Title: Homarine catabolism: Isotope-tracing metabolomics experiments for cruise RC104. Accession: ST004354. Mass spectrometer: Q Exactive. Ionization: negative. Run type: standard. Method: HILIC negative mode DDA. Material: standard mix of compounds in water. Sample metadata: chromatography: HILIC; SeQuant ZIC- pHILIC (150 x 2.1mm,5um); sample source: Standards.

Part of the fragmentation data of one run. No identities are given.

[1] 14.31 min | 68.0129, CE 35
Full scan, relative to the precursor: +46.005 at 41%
very strong: 68.0130. strong: 50.0024. weak: 64.9940, 65.9974.

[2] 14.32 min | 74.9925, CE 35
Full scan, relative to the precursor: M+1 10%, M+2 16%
very strong: 74.9926. weak: 59.9660.

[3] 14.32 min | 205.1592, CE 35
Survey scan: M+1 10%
very strong: 205.1593. weak: 74.9926, 76.9902, 148.9611, 189.1280.

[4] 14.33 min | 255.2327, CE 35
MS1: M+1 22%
very strong: 255.2328. weak: 74.9925, 78.9578, 148.9610, 172.9761, 214.9331, 228.9328, 229.9320, 241.9115, 241.9230.

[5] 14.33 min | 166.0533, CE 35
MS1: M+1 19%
very strong: 166.0536. strong: 79.9561. weak: 74.9925, 80.9640, 81.0446, 82.0398, 97.0396, 122.0319, 124.0504, 150.0085.

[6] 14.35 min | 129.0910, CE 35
very strong: 65.0133, 129.0910. strong: 64.9084, 64.9264, 76.9045, 89.0132, 96.9758, 125.0737.

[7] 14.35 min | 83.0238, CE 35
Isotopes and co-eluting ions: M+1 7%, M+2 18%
very strong: 83.0239. weak: 65.0133.

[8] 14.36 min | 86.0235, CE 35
very strong: 86.0236. medium: 52.5264, 52.6273, 53.5887, 56.8468, 59.9239, 67.5938, 67.5962, 70.5806, 73.5721.

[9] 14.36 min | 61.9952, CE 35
very strong: 61.9872. strong: 61.9952.

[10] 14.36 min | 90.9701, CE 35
very strong: 90.9702. medium: 74.9895. weak: 50.0024, 59.9661, 62.9114, 64.0181.

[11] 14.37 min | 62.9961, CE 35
very strong: 62.9961.

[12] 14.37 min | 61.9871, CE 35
very strong: 61.9872. strong: 61.9952.

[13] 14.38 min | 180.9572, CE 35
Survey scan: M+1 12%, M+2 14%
very strong: 74.9926. strong: 140.9646. medium: 158.9752. weak: 78.9578, 180.9574.

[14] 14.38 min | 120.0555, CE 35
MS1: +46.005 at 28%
very strong: 120.0556. medium: 61.9871, 94.9919. weak: 65.0134, 68.0509, 72.9334, 79.0290, 81.0766, 93.0083, 114.8447.

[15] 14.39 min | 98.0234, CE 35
very strong: 98.0235. medium: 70.0285. weak: 67.8835, 74.0133, 88.9808.

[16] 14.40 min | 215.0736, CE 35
very strong: 215.0737. strong: 66.9649, 148.9610. medium: 65.9570, 143.9998, 144.0081, 147.0999, 149.1155, 174.9404, 192.9510.

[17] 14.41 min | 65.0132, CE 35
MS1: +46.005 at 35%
very strong: 65.0133. weak: 64.0055, 64.9691.

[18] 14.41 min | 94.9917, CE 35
very strong: 76.9688, 94.9918.

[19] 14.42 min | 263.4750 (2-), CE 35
very strong: 134.0462. strong: 278.8716. medium: 78.9579, 217.5401, 222.9146, 237.4220, 250.4125, 250.9102, 392.9031, 410.9141.

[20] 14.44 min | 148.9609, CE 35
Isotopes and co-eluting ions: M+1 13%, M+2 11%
very strong: 74.9926, 148.9610. weak: 72.9918, 75.9934, 87.0075, 106.0398.

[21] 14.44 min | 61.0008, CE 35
very strong: 60.9919.

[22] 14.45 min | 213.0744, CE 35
very strong: 213.0781. strong: 64.9691. medium: 63.9613, 142.0042, 147.1000, 149.1156. weak: 92.0494, 93.0528, 136.0429, 141.0006.

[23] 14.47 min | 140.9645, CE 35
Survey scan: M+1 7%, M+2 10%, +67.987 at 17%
very strong: 74.9926. weak: 63.9613.

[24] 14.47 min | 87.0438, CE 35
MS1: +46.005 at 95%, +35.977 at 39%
very strong: 87.0439. medium: 73.8753, 80.6913. weak: 51.2877, 52.8183, 56.5833, 64.7156, 77.1754.

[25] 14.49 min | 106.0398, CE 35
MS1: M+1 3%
very strong: 106.0399. medium: 64.0181, 65.0133. weak: 59.9953, 95.8759, 102.9222, 103.9191.

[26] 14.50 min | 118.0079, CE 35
very strong: 94.9919. strong: 64.0180, 65.0132, 77.0133, 91.0289, 100.9247. medium: 65.9973, 90.0086.

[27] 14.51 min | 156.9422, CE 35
very strong: 90.9702. strong: 93.0528. medium: 74.9926, 130.0401, 156.9432. weak: 79.9801, 92.0494, 115.0292, 133.9842.

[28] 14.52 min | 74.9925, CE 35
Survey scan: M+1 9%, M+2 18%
very strong: 74.9926.

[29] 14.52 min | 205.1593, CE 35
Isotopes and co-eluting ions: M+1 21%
very strong: 205.1593. weak: 74.9926, 76.9901, 148.9609, 189.1280.

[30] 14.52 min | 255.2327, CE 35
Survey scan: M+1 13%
very strong: 255.2329. weak: 74.9926, 148.9610, 172.9758, 214.9330, 220.1264, 220.1390, 228.9335, 241.9111, 241.9229.

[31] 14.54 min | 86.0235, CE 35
very strong: 86.0235. medium: 54.5321, 55.8275, 62.0923, 62.7084, 62.8512, 65.4457, 67.3870, 68.1234, 82.2009.

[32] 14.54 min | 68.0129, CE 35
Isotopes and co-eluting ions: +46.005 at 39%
very strong: 68.0130. strong: 50.0024. weak: 64.9554, 65.9973.

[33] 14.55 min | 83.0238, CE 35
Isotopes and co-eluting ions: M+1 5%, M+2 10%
very strong: 83.0239. weak: 56.0004, 65.0133, 66.0375, 67.0377.

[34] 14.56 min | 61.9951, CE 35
very strong: 61.9872. strong: 61.9952.

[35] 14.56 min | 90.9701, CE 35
very strong: 90.9702. medium: 74.9896. weak: 50.0024, 59.9661, 79.9511, 83.0480.

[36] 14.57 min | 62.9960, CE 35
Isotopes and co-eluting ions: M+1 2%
very strong: 62.9962. weak: 60.9919.

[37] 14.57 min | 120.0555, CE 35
very strong: 120.0556. medium: 94.9918. weak: 61.9872, 64.9127, 65.0133, 79.0289, 95.1162, 95.9910.

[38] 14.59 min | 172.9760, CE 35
very strong: 132.9833, 154.9590, 172.9761. strong: 74.9926, 90.9702. medium: 65.0133, 132.0557, 154.9473. weak: 119.0240, 146.0351.

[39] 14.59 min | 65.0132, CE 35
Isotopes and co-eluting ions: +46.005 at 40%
very strong: 65.0133. weak: 64.0054, 64.9690.

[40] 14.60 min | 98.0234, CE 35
very strong: 98.0236. weak: 50.0246, 51.8934, 55.9746, 77.9825.

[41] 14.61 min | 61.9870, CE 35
very strong: 61.9872. strong: 61.9952. weak: 60.9919.

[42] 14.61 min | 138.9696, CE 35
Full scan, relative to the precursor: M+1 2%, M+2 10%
very strong: 94.9797. strong: 79.9562, 138.9697.

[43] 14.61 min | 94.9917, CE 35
very strong: 76.9688, 94.9918. medium: 79.9562.

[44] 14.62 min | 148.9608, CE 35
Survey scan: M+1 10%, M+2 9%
very strong: 74.9926, 148.9610. weak: 72.9920, 75.9933, 87.0076, 90.9702, 106.0399.

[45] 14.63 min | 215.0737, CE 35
very strong: 215.0737. strong: 66.9649, 148.9610. medium: 65.9570, 143.9998, 147.1000, 149.1156, 174.9403. weak: 144.0082, 192.9513.

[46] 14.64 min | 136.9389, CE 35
very strong: 136.9391. weak: 79.9562.

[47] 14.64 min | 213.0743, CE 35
very strong: 213.0780. strong: 64.9691. medium: 63.9612, 147.0999, 149.1156. weak: 92.0493, 93.0527, 136.0428, 141.0006, 142.0041.

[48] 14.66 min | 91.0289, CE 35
very strong: 91.0290. strong: 50.0024, 74.9896. weak: 64.0180.

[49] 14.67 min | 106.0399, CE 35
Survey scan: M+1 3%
very strong: 106.0399. medium: 64.0180, 65.0133. weak: 59.9952, 79.0289, 102.9222, 103.9191.

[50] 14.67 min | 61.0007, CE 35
very strong: 60.9919.

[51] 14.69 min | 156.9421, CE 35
very strong: 90.9702. strong: 93.0527. medium: 74.9926, 130.0401. weak: 65.0133, 78.9722, 79.9799, 92.0493, 115.0290, 133.9840.

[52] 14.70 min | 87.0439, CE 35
very strong: 87.0439. medium: 61.5239, 67.8724, 68.4410, 70.7868, 73.8434, 74.8510. weak: 54.4052.

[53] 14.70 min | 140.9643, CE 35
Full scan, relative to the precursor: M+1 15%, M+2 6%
very strong: 74.9926. strong: 96.9754. medium: 63.9612, 81.9520, 96.9838, 140.9654. weak: 94.9798.

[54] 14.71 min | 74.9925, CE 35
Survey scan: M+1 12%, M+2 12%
very strong: 74.9926. weak: 59.9661.

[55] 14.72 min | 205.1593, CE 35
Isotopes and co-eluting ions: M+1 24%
very strong: 205.1593. weak: 74.9926, 189.1281.

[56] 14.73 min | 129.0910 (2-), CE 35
very strong: 74.9926, 129.0910. strong: 81.2367, 95.2098. medium: 65.0348, 65.0828, 65.7594, 67.9407, 119.8289, 210.5410.

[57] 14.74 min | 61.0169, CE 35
very strong: 60.9919.

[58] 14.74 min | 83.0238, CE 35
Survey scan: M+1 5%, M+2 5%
very strong: 83.0239. weak: 65.0133.

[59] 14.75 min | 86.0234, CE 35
very strong: 86.0236. medium: 54.8132, 59.1752, 64.9616, 67.5581.

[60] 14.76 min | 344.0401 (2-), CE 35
very strong: 150.0413. strong: 78.9578, 133.0146, 344.0404. medium: 96.9685, 158.9246, 424.0060, 538.0374. weak: 174.9796, 192.9899.

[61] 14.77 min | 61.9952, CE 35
very strong: 61.9872. strong: 61.9952. weak: 60.9920.

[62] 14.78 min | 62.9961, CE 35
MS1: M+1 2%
very strong: 62.9961. weak: 60.9919.

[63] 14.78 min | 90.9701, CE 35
very strong: 90.9701. medium: 74.9896. weak: 50.0024, 53.9572, 59.9520, 66.0401.

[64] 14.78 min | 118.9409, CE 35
very strong: 118.9410. strong: 95.9511. weak: 65.9974, 92.0130, 92.0241, 103.8541.

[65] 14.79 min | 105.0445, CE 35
very strong: 105.0447. strong: 64.0181. medium: 65.0133. weak: 59.9953, 59.9975, 64.9592, 67.9515, 96.9492, 102.9223.

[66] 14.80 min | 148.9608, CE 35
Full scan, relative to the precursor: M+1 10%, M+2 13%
very strong: 74.9926, 148.9609. weak: 65.9972, 72.9919, 75.9934, 81.0445, 87.0074, 90.9702, 106.0398.

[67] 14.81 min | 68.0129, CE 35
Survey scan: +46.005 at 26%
very strong: 68.0130. strong: 50.0024. weak: 65.0100, 65.9973.

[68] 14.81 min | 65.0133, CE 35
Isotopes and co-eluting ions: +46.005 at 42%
very strong: 65.0133. weak: 64.0055, 64.9691.

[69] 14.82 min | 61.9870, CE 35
very strong: 61.9872. strong: 61.9952. weak: 60.9920.

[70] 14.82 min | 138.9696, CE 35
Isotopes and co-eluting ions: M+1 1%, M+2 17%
very strong: 94.9797. strong: 79.9562, 138.9697.

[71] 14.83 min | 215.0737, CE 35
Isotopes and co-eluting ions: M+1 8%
very strong: 215.0737. strong: 66.9648, 148.9610. medium: 65.9570, 144.0081, 147.0999, 149.1155, 174.9402. weak: 143.9998, 192.9510.

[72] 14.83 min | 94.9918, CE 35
very strong: 76.9688, 94.9918. medium: 79.9561.

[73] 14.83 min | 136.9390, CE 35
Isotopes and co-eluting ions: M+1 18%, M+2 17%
very strong: 136.9390. weak: 136.9783, 137.0346.

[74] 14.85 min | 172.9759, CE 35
very strong: 132.9833, 154.9589, 172.9761. strong: 74.9926, 90.9701. medium: 65.0133, 91.0291, 132.0558, 146.0349, 154.9474.

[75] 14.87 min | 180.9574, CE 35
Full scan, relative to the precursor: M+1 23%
very strong: 74.9926. strong: 140.9646. medium: 154.9675, 158.9754. weak: 75.9934, 180.9575.

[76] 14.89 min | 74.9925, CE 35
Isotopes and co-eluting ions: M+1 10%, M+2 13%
very strong: 74.9926. weak: 59.9661.

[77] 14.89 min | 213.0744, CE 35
very strong: 213.0782. strong: 64.9691. medium: 63.9613, 147.1001, 149.1157. weak: 92.0494, 93.0528, 136.0429, 141.0007, 142.0043.

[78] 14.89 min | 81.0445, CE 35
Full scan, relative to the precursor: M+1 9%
very strong: 81.0446. medium: 65.0133. weak: 64.0181, 67.9569, 73.9948.

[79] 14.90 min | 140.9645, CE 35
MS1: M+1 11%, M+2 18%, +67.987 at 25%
very strong: 74.9926. medium: 63.9612. weak: 96.9756, 140.9651.

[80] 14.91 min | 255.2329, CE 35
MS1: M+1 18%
very strong: 255.2329. weak: 74.9925, 76.9901, 136.9391, 148.9609, 172.9760, 214.9334, 228.9331, 228.9864, 241.9224.

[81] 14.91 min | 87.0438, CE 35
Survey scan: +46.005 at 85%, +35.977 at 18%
very strong: 87.0440. medium: 80.7313. weak: 56.4448, 73.5293, 78.1809, 80.4670, 84.5986.

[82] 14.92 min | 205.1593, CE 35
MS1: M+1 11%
very strong: 205.1594. weak: 74.9926, 148.9609, 178.0617, 189.1279.

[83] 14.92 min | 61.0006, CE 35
very strong: 60.9919.

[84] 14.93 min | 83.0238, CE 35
very strong: 83.0238. weak: 63.0190, 65.0132.

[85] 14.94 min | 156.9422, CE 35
very strong: 90.9702. strong: 93.0527. medium: 74.9926, 130.0401, 156.9388. weak: 65.0133, 92.0493, 115.0291, 133.9842, 156.9432.

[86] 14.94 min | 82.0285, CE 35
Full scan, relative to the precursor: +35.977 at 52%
very strong: 82.0286. medium: 64.0181, 65.9973, 66.0086.

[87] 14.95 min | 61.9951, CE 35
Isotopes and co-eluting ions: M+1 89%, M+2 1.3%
very strong: 61.9872. strong: 61.9952. weak: 60.9919.

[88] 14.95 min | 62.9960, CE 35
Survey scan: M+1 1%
very strong: 62.9961. weak: 60.9919.

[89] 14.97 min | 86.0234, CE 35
very strong: 86.0236. medium: 58.0518, 68.0057, 73.9122.

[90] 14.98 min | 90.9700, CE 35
very strong: 90.9701. medium: 74.9896. weak: 50.0024, 59.9661, 64.0181.

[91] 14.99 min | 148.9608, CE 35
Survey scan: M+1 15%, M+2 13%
very strong: 74.9926, 148.9610. weak: 75.9934, 87.0075, 106.0399.

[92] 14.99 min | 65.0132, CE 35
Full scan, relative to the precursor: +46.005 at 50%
very strong: 65.0133. weak: 64.0055, 64.9691.

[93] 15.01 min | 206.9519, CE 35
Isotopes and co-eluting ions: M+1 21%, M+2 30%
very strong: 206.9520. medium: 132.9833. weak: 74.9926, 78.9578, 126.9039, 188.9409.

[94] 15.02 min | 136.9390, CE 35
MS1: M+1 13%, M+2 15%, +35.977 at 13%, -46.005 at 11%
very strong: 136.9391. weak: 64.9931, 67.0289, 78.9578, 109.0396.

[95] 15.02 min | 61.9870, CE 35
very strong: 61.9872. strong: 61.9952.

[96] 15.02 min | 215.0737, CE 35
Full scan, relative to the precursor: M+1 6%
very strong: 215.0737. strong: 66.9649, 148.9610. medium: 65.9571, 128.9852, 144.0082, 147.0999, 149.1156, 174.9406, 192.9511.

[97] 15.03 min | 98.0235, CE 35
very strong: 98.0236. weak: 66.0086, 70.0286, 81.0370, 82.9530.

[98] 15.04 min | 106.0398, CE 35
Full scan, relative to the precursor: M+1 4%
very strong: 106.0399. medium: 64.0181, 65.0133. weak: 59.9953, 79.0290, 102.9222, 103.9191.

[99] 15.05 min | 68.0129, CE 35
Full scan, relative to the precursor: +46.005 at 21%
very strong: 68.0130. strong: 50.0024. weak: 65.9974.

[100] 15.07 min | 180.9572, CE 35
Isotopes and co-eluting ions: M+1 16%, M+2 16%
very strong: 74.9926. strong: 140.9647. medium: 158.9754. weak: 180.9575.
